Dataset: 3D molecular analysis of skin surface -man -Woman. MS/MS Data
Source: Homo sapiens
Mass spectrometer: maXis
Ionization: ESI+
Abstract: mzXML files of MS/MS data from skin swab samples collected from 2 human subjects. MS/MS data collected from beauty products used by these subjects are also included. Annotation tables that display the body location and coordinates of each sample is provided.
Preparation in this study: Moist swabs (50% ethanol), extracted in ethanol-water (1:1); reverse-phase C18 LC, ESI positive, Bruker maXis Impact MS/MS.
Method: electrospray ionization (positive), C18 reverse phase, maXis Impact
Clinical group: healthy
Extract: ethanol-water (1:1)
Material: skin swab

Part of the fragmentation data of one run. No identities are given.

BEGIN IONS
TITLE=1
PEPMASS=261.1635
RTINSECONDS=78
120.009 40
123.012 40
130.083 70
132.100 100
133.101 40
141.088 43
176.049 50
191.067 46
243.132 46
244.121 77
END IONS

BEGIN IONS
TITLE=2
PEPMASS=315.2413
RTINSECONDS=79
98.985 62
171.797 100
193.996 75
204.175 28
208.946 100
216.117 79
219.215 79
221.028 94
224.029 40
295.225 64
END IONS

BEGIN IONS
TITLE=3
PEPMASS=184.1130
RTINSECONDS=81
92.075 61
95.001 47
97.964 38
98.880 36
98.971 48
113.960 44
123.042 43
141.956 100
165.095 40
168.980 40
END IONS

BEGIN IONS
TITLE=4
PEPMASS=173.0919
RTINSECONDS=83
113.962 45
114.091 100
115.036 43
115.080 61
129.086 49
129.988 48
155.109 63
157.081 52
158.114 58
171.060 47
END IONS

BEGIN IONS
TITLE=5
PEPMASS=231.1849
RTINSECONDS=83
113.962 47
114.976 52
116.063 57
118.085 86
183.113 100
189.045 56
195.096 49
203.064 47
229.083 49
229.120 48
END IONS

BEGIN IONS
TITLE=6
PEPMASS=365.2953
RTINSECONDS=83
103.074 94
131.070 91
150.998 96
161.009 89
182.013 83
183.100 96
205.083 83
232.153 85
303.076 100
306.996 65
END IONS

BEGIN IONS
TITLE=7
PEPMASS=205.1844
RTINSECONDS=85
109.062 43
112.026 52
131.004 43
150.036 45
161.952 44
179.117 44
188.068 100
189.069 41
194.135 46
203.175 51
END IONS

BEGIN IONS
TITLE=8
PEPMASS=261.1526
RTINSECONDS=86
131.047 84
132.100 100
142.938 68
159.043 84
198.112 92
217.125 100
222.011 64
225.919 84
244.124 76
246.083 76
END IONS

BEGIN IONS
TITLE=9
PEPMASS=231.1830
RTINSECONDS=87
112.027 33
116.071 32
137.019 32
144.960 32
151.036 93
183.113 66
214.036 31
216.000 37
229.090 63
229.115 100
END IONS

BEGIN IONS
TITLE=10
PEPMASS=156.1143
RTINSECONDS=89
101.067 45
112.029 100
116.039 37
116.973 32
123.080 10
137.054 46
140.956 37
146.057 36
154.055 17
END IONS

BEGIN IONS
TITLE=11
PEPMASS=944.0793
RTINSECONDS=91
324.188 100
357.205 80
477.940 59
505.784 85
592.709 69
619.319 85
761.955 57
779.201 76
789.770 65
829.983 91
END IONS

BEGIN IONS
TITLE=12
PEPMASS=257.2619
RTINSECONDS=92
105.035 61
126.947 61
132.963 92
184.019 76
197.016 73
214.966 73
219.168 73
220.203 63
237.208 63
253.230 100
END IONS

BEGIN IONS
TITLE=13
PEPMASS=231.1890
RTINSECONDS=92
98.952 38
101.061 37
114.972 42
116.068 62
126.952 41
142.019 38
154.988 39
158.962 38
188.968 37
229.089 100
END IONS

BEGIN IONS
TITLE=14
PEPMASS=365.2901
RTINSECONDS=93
130.996 83
131.070 75
160.129 71
178.998 73
212.076 92
231.029 87
251.091 94
272.986 69
307.174 83
348.172 100
END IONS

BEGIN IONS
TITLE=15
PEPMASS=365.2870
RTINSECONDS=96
131.067 86
142.120 88
160.135 74
168.082 75
232.153 77
239.164 79
251.084 75
268.976 86
276.088 100
322.941 86
END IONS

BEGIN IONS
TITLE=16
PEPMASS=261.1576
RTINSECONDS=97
120.013 61
132.101 100
147.110 57
194.124 54
213.076 60
220.094 67
227.128 53
244.117 56
245.181 56
249.017 53
END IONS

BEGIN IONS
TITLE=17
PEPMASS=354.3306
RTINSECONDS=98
116.958 36
171.107 43
184.965 47
187.957 38
252.022 37
261.051 46
297.235 41
339.133 37
352.238 37
352.294 100
END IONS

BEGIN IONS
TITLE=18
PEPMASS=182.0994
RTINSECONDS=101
97.972 27
105.067 29
122.097 36
141.953 100
142.959 22
143.090 35
163.089 39
180.061 83
END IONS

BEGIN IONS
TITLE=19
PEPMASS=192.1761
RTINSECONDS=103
107.963 83
121.024 85
139.002 63
147.944 58
149.975 100
164.985 58
167.987 68
174.968 76
178.955 59
END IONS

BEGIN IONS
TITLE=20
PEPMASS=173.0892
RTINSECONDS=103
91.863 48
102.938 5
115.037 100
127.947 33
130.038 32
132.031 47
141.083 14
144.963 39
157.810 17
END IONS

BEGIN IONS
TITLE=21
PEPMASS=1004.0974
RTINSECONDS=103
279.169 41
370.150 37
584.876 30
621.510 27
623.919 29
695.999 27
718.849 30
878.937 35
943.988 100
945.001 36
END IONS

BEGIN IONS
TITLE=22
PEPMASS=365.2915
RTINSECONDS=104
160.131 100
219.127 41
232.151 64
270.886 44
304.137 49
338.976 34
341.219 38
345.186 46
348.243 37
360.685 49
END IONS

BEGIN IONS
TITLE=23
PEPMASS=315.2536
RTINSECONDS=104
133.092 95
170.992 60
177.871 73
189.897 65
199.147 72
212.949 67
227.000 100
281.248 80
313.180 70
313.208 63
END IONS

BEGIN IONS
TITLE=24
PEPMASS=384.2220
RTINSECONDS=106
160.129 77
223.095 72
239.885 13
263.899 100
284.931 87
298.032 70
304.915 40
END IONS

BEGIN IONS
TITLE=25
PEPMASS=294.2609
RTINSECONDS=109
109.097 10
142.023 9
142.122 12
160.133 100
161.059 8
166.085 12
177.099 8
189.026 8
207.031 9
232.102 9
END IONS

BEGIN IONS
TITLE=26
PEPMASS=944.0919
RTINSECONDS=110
358.184 57
469.904 57
486.700 58
499.053 74
695.664 57
762.114 82
783.881 78
804.441 63
854.530 68
861.461 100
END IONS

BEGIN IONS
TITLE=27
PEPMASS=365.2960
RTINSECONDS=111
85.024 46
160.129 100
188.064 38
198.138 38
220.203 58
273.049 46
276.132 37
285.284 47
305.259 42
341.299 43
END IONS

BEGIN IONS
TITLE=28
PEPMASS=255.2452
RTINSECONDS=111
102.947 58
185.150 55
194.996 64
195.099 62
196.960 54
198.012 56
223.125 71
237.215 50
239.150 100
240.150 60
END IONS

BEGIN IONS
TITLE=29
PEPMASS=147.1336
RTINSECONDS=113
111.100 19
116.976 21
120.102 20
128.109 18
128.912 10
129.052 20
129.115 100
130.110 26
138.118 18
143.014 14
END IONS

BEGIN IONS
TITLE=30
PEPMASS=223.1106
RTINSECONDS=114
107.004 64
112.027 71
160.965 56
167.080 65
177.003 100
180.085 61
183.000 60
183.124 75
204.115 68
207.031 69
END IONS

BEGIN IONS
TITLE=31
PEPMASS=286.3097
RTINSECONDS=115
136.061 87
160.136 85
174.163 83
194.793 100
215.197 91
225.103 79
237.732 94
253.208 91
271.154 91
284.300 83
END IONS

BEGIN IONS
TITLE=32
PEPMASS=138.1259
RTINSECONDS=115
95.001 75
111.964 76
119.034 96
121.844 44
124.111 91
128.962 100
END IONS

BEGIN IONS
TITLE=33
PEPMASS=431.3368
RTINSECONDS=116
90.004 100
210.089 42
223.038 52
237.110 51
261.097 43
351.212 41
373.092 54
383.216 42
411.113 53
414.137 54
END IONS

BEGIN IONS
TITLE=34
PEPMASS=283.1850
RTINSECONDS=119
116.967 50
191.174 29
223.059 31
223.093 100
223.241 31
227.000 33
246.158 32
249.140 32
264.164 44
281.154 36
END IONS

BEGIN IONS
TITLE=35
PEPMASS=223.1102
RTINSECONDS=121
130.996 49
142.016 48
146.925 54
157.835 59
170.020 47
182.798 59
184.992 56
205.083 100
207.102 50
210.034 53
END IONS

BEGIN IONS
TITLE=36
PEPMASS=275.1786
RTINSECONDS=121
89.032 51
175.063 48
181.941 55
190.108 60
206.036 48
224.017 50
227.069 53
240.088 48
255.086 48
257.144 100
END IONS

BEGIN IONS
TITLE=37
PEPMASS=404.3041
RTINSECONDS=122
190.092 72
206.005 80
240.888 80
271.128 100
303.084 75
310.125 74
341.152 74
343.147 79
346.140 84
402.180 77
END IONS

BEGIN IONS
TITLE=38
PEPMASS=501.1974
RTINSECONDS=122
88.974 91
137.059 67
151.034 72
169.134 100
191.083 83
211.088 69
291.078 72
411.069 69
424.996 61
492.348 64
END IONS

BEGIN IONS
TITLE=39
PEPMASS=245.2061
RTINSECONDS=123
103.053 53
115.000 49
193.830 56
206.940 51
211.957 53
218.102 45
225.142 59
227.993 60
238.085 46
243.183 100
END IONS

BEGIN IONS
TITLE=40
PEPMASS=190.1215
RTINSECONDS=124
133.959 39
144.101 100
145.103 40
147.050 44
148.990 42
158.942 40
163.939 35
172.092 32
173.096 31
188.064 41
END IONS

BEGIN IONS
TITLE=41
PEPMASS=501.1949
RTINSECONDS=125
137.070 100
234.055 69
256.089 66
343.103 72
345.064 90
353.918 83
369.129 69
383.100 74
395.132 69
497.241 76
END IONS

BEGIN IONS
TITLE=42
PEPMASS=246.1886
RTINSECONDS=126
108.994 64
130.008 74
132.098 66
134.063 69
149.135 89
169.000 67
183.100 93
187.105 80
224.080 82
228.099 100
END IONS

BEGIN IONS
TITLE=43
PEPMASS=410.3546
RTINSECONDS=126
131.013 98
156.095 91
160.129 96
161.140 85
213.089 96
220.103 100
223.092 87
276.213 85
337.139 98
359.213 85
END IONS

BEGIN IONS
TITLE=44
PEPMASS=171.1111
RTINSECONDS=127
110.991 90
111.010 86
124.016 100
125.055 82
125.095 82
126.034 80
140.123 82
141.055 88
155.107 75
169.055 86
END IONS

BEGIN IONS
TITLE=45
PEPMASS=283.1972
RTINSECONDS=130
133.083 49
196.053 27
223.090 100
234.076 28
235.000 37
239.055 34
243.236 27
251.088 31
252.009 28
281.131 31
END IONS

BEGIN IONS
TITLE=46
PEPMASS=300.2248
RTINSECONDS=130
133.083 59
137.057 58
147.081 18
173.062 19
174.992 20
179.125 20
223.095 20
239.149 26
260.069 21
283.175 100
END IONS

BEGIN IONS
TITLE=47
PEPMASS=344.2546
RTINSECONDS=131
97.068 17
125.059 34
133.085 16
136.047 14
143.105 14
153.054 35
154.062 22
185.081 59
327.201 100
328.200 38
END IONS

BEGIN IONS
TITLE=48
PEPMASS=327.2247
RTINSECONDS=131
82.104 88
127.084 92
156.078 90
202.008 92
267.099 88
268.269 96
271.049 94
272.174 100
283.194 88
325.184 96
END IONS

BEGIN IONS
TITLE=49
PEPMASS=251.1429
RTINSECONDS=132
105.071 72
108.996 73
132.102 70
181.046 77
193.039 100
204.989 58
205.026 83
215.138 65
240.005 58
248.954 98
END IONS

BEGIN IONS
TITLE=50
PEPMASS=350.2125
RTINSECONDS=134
126.072 60
139.034 57
140.041 100
145.102 57
220.109 58
264.999 64
266.092 60
288.209 58
305.071 60
312.985 59
END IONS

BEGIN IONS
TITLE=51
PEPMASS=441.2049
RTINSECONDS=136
115.034 87
154.060 77
167.019 83
236.075 81
320.935 79
324.098 92
357.296 98
371.146 94
427.898 100
439.232 92
END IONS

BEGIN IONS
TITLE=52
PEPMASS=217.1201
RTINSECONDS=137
100.075 100
127.053 81
133.071 95
139.072 93
181.081 85
183.103 73
184.092 85
188.075 83
202.110 95
215.082 92
END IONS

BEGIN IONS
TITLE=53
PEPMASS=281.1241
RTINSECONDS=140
95.086 53
107.072 73
138.093 58
153.054 54
200.134 56
225.964 77
241.045 65
263.093 100
279.149 63
279.186 63
END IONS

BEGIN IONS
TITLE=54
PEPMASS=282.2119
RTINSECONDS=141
139.112 36
177.107 100
181.078 37
211.042 37
221.075 77
237.091 49
237.116 44
239.026 63
247.127 38
265.159 42
END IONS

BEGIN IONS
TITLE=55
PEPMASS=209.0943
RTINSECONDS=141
103.052 77
115.023 100
135.016 55
136.075 52
150.075 60
150.902 71
169.116 60
170.979 61
178.062 73
195.118 71
END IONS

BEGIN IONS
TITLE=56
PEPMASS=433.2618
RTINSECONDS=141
185.087 38
227.258 40
231.190 39
235.094 39
257.136 68
284.121 100
302.132 62
376.684 40
389.663 48
415.213 39
END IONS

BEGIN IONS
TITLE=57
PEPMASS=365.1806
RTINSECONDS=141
134.042 74
143.116 87
203.047 91
261.049 92
261.132 81
305.242 100
333.146 91
345.167 81
357.867 94
363.163 87
END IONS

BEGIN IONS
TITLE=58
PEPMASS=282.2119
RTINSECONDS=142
100.997 40
122.104 42
133.089 83
137.098 42
143.124 42
166.125 41
173.109 44
177.109 100
210.935 42
265.162 71
END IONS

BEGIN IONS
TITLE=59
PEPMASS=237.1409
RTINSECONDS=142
90.944 37
101.109 50
125.131 46
145.971 43
155.070 44
177.086 100
189.913 39
220.165 48
225.987 47
228.102 39
END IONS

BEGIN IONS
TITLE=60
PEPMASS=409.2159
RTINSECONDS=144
178.056 62
215.133 74
219.077 61
219.097 65
225.070 100
240.070 64
276.142 70
322.152 79
372.009 67
383.002 85
END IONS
